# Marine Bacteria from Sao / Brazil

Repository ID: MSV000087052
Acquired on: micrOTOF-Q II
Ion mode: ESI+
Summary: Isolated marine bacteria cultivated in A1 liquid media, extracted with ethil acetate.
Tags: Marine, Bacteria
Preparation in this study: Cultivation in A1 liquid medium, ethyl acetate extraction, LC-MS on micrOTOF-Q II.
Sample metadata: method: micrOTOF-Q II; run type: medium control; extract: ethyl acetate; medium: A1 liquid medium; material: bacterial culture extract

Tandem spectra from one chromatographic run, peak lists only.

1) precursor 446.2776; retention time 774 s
95.044/14
111.051/19
136.060/220
137.057/29
293.208/215
294.220/30
311.233/18
341.177/15
413.197/15
427.153/15
428.263/69
429.271/23
444.283/16
446.273/1000

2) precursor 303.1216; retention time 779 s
95.082/600
103.055/1000
106.082/584
108.025/408
117.112/442
123.072/450
128.059/408
269.115/833
269.196/800
270.113/617
283.115/392
285.211/483
300.923/442
301.167/400

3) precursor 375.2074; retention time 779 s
291.169/30
300.147/32
315.202/29
317.154/68
318.143/36
331.190/28
345.169/152
346.150/62
347.205/74
348.215/57
358.187/44
359.189/45
360.183/46
375.206/1000

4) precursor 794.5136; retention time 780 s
364.138/120
375.191/132
391.277/113
398.337/1000
399.357/142
406.221/147
407.280/125
414.165/123
425.158/180
437.293/120
515.131/139
620.291/123
754.208/120
794.514/789

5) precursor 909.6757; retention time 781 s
398.341/671
399.343/1000
400.348/435
401.348/45

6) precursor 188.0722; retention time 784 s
102.042/1000
103.048/211
104.048/213
117.053/544
118.090/101
119.043/76
127.041/89
128.053/275
129.052/287
130.060/227
133.050/67
144.076/58
147.059/88
160.066/72

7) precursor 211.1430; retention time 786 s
95.089/380
96.073/214
98.051/276
107.082/224
109.001/266
109.086/219
115.052/1000
126.045/229
130.060/208
134.083/266
139.126/411
140.055/224
151.113/214
168.054/250

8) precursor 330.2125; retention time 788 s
105.068/314
110.058/183
134.104/250
144.063/141
169.098/164
273.028/255
285.074/1000
286.133/181
299.149/387
301.168/375
302.199/177
311.219/147
313.066/653
315.183/939

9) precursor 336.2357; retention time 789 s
120.106/16
262.154/105
263.166/27
264.172/78
278.190/61
279.202/19
280.204/16
290.112/15
291.136/15
302.140/22
317.157/30
333.079/15
334.235/33
336.231/1000

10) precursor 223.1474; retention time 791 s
99.040/124
104.057/150
105.069/129
106.064/134
107.997/139
110.096/144
118.061/191
119.053/113
121.074/1000
122.084/320
134.091/124
135.123/183
136.097/291
148.061/150

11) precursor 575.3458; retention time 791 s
110.073/237
122.067/177
123.078/376
124.084/117
277.223/49
281.104/169
282.110/138
283.120/175
398.337/91
559.329/1000
560.337/292
575.346/950

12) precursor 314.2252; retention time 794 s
91.049/42
103.046/30
105.069/28
130.073/81
167.071/37
279.150/23
294.146/120
295.105/27
296.163/26
312.158/578
314.222/1000
